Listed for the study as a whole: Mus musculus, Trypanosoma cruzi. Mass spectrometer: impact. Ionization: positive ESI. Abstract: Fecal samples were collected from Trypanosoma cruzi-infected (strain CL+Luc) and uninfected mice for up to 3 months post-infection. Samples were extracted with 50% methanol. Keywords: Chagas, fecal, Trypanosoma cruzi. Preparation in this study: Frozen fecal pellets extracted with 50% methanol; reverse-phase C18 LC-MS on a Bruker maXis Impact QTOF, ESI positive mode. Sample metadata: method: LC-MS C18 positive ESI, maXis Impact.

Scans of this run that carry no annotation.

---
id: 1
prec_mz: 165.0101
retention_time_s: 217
peak_list:
  84.9647: 100
  102.9751: 16
  120.9850: 7
  133.9834: 16
  142.9893: 12

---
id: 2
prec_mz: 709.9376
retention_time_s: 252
peak_list:
  70.0712: 8
  84.0493: 13
  84.0864: 20
  87.0603: 7
  104.0570: 14
  106.0551: 8
  120.0835: 7
  129.1063: 100
  183.1522: 11
  213.0923: 13
  216.1409: 7
  226.1220: 17
  240.1385: 13
  244.1326: 10
  258.1070: 7
  544.2040: 10
  585.2521: 10
  649.8517: 9

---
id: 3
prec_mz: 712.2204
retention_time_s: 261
peak_list:
  70.0716: 7
  84.0502: 8
  84.0864: 21
  102.0588: 8
  106.0549: 10
  129.1058: 100
  157.1017: 7
  183.1537: 7
  185.0957: 6
  195.0768: 6
  209.0932: 6
  213.0886: 13
  226.1208: 19
  240.1362: 13
  244.1291: 10
  258.1057: 7
  373.1730: 6
  585.2531: 8

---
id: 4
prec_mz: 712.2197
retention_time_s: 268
peak_list:
  84.0499: 18
  84.0865: 24
  86.1018: 18
  102.0594: 24
  106.0547: 14
  129.1060: 100
  130.1083: 10
  183.1526: 13
  187.0722: 10
  213.0921: 22
  216.1383: 19
  226.1204: 31
  240.1378: 20
  244.1294: 11
  344.1270: 11
  355.1640: 10
  544.2095: 10
  585.2570: 15

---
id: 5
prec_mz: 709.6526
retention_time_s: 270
peak_list:
  84.0506: 12
  84.0869: 18
  86.1019: 14
  102.0597: 8
  104.0566: 9
  106.0559: 12
  129.1065: 100
  130.1102: 11
  183.1507: 8
  201.0891: 9
  209.0924: 10
  213.0883: 17
  217.0836: 10
  226.1199: 14
  240.0985: 8
  240.1364: 11
  244.1321: 11
  344.1294: 12

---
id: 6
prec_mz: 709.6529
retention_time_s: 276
peak_list:
  70.0716: 17
  84.0495: 14
  84.0857: 22
  102.0613: 17
  106.0540: 15
  129.1063: 100
  130.1065: 11
  183.1535: 10
  185.0940: 10
  213.0886: 15
  217.0818: 13
  226.1197: 12
  240.1027: 12
  240.1404: 16
  244.1331: 21
  313.1888: 9
  544.2032: 8
  585.2480: 10

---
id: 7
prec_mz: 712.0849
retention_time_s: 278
peak_list:
  84.0496: 13
  84.0864: 23
  86.1020: 11
  102.0593: 12
  106.0537: 20
  129.1061: 100
  130.1092: 8
  183.1543: 8
  185.0952: 9
  195.1154: 8
  213.0900: 16
  215.1411: 9
  217.0836: 9
  226.1224: 15
  240.1373: 14
  244.1319: 9
  258.1442: 8
  585.2479: 9

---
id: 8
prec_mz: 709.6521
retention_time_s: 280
peak_list:
  70.0721: 12
  84.0505: 11
  84.0855: 19
  86.1013: 10
  102.0588: 11
  106.0545: 20
  129.1067: 100
  130.1057: 8
  209.0950: 12
  213.0888: 14
  216.1370: 13
  217.0842: 9
  226.1206: 16
  240.1055: 9
  240.1353: 16
  244.1320: 17
  258.1053: 8
  344.1306: 11

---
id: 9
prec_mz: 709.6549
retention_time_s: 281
peak_list:
  84.0496: 9
  84.0859: 17
  86.1005: 14
  102.0582: 11
  106.0536: 15
  129.1064: 100
  130.1115: 7
  187.0755: 8
  209.0947: 9
  213.0880: 15
  217.0863: 10
  226.1203: 20
  240.1357: 13
  244.1330: 15
  344.1273: 10
  442.2300: 9
  585.2473: 11
  655.7531: 7

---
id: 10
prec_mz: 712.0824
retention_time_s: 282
peak_list:
  70.0712: 18
  84.0506: 18
  84.0863: 28
  86.1021: 16
  102.0597: 15
  106.0554: 22
  129.1062: 100
  130.1109: 8
  183.1497: 10
  213.0918: 12
  217.0852: 18
  226.1195: 15
  240.0977: 7
  240.1355: 22
  244.1343: 13
  442.2325: 7
  543.2751: 8
  585.2540: 12

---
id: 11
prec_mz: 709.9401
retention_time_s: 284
peak_list:
  84.0503: 7
  84.0852: 16
  86.1027: 13
  106.0538: 12
  129.1066: 100
  130.1071: 7
  159.0847: 7
  183.1520: 9
  185.0962: 6
  198.1276: 6
  213.0883: 9
  226.1206: 11
  240.1360: 17
  244.1293: 9
  313.1933: 5
  415.1700: 6
  442.2320: 6
  585.2510: 7

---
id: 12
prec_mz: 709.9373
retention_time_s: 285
peak_list:
  84.0495: 14
  84.0859: 32
  86.1019: 11
  102.0598: 20
  106.0542: 14
  129.1060: 100
  130.1092: 9
  183.1520: 11
  185.0964: 9
  187.1470: 9
  213.0909: 13
  216.1369: 13
  226.1213: 18
  244.1315: 22
  313.1887: 10
  344.1288: 9
  373.1791: 8
  415.1676: 8

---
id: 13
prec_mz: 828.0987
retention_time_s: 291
peak_list:
  84.0488: 7
  84.0867: 18
  86.1026: 14
  106.0557: 8
  129.1060: 100
  130.1111: 12
  185.0939: 7
  187.0748: 6
  209.0992: 8
  213.0883: 9
  226.1210: 27
  240.1398: 14
  243.1309: 6
  244.1289: 18
  258.1487: 7
  313.1888: 11
  544.2089: 6
  828.1049: 11

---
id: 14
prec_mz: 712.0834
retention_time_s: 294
peak_list:
  70.0726: 10
  84.0495: 10
  84.0867: 34
  86.1016: 14
  102.0601: 24
  106.0554: 12
  129.1063: 100
  183.1517: 10
  185.0970: 17
  213.0901: 14
  217.0852: 16
  226.1200: 23
  240.1359: 25
  244.1284: 13
  258.1483: 9
  344.1238: 8
  544.1985: 9
  585.2563: 11

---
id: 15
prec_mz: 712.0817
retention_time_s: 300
peak_list:
  70.0717: 12
  84.0867: 39
  86.1011: 12
  102.0602: 16
  106.0535: 19
  129.1061: 100
  130.1077: 10
  157.1018: 9
  183.1500: 12
  203.1058: 11
  213.0898: 20
  217.0875: 16
  226.1203: 17
  240.1357: 14
  244.1310: 17
  344.1331: 13
  373.1802: 11
  585.2510: 12

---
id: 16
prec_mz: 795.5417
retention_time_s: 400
peak_list:
  795.5434: 100

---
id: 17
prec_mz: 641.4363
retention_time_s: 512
peak_list:
  117.0952: 8
  641.4337: 100

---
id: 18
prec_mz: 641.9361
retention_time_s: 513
peak_list:
  117.0950: 12
  175.1339: 6
  233.1795: 6
  641.9393: 100

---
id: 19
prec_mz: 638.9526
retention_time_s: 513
peak_list:
  233.1770: 100

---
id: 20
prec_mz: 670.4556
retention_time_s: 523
peak_list:
  117.0956: 7
  175.1349: 8
  670.4576: 100

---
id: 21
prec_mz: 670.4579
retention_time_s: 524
peak_list:
  117.0944: 5
  670.4576: 100

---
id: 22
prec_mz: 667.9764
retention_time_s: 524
peak_list:
  117.0954: 87
  175.1380: 100

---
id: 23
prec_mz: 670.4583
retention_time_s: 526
peak_list:
  117.0938: 7
  175.1341: 5
  670.4557: 100

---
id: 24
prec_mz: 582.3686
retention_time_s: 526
peak_list:
  87.0497: 11
  559.3657: 5
  559.8624: 6
  582.3677: 100

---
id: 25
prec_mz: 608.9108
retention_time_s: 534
peak_list:
  87.0498: 100
  588.3985: 22
  588.8873: 27

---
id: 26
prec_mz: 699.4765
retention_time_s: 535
peak_list:
  117.0956: 7
  175.1363: 5
  233.1807: 4
  339.2920: 5
  699.4805: 100

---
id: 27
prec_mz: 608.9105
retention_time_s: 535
peak_list:
  87.0487: 100
  200.1254: 19
  588.3840: 45
  588.8805: 17

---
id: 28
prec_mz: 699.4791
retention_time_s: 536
peak_list:
  117.0932: 6
  175.1365: 9
  699.4793: 100

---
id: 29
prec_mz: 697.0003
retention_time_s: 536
peak_list:
  117.0955: 70
  175.1364: 100
  186.6335: 43
  233.1782: 66

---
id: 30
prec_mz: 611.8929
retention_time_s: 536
peak_list:
  87.0489: 13
  588.3823: 13
  611.8890: 100
